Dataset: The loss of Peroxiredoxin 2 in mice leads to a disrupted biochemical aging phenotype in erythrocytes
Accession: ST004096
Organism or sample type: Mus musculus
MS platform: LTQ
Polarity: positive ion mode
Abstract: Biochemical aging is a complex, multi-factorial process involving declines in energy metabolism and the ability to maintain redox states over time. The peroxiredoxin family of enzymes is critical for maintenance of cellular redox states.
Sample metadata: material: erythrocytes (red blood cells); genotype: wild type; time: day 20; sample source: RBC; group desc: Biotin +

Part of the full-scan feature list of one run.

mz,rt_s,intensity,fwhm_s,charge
229.1,258,4.8e4,3,-
273.2,258,3.6e4,2,-
259.1,258,2.3e4,4,-
805.6,258,2.0e4,3,1
431.3,258,1.9e4,2,-
428.2,258,1.8e4,2,1
433.3,258,1.7e4,2,-
413.0,258,1.5e4,2,-
375.3,258,1.4e4,3,-
322.2,258,1.3e4,4,-
524.4,258,1.3e4,4,-
804.9,258,1.3e4,10,-
415.7,258,1.3e4,2,-
432.3,258,1.3e4,3,-
356.2,258,1.2e4,2,-
332.1,258,1.2e4,7,-
449.2,258,1.1e4,6,-
508.5,259,2.8e4,2,-
392.2,259,1.9e4,6,-
810.4,259,1.8e4,3,-
513.2,259,1.3e4,3,-
448.2,260,2.2e4,6,-
523.2,260,1.2e4,6,-
523.0,260,3.3e4,3,-
412.6,260,2.2e4,2,-
453.3,260,1.5e4,15,-
528.0,260,1.3e4,3,-
416.1,260,1.2e4,3,-
347.1,260,1.2e4,6,-
306.0,260,1.1e4,4,-
361.3,261,1.2e4,4,-
117.2,261,2.0e4,12,-
126.2,261,1.6e4,22,-
538.2,261,1.3e4,2,-
125.2,261,1.3e4,19,-
307.1,262,1.5e4,6,-
362.1,262,1.4e4,3,-
542.2,262,1.4e4,3,-
539.5,262,1.2e4,2,-
319.1,262,1.2e4,6,-
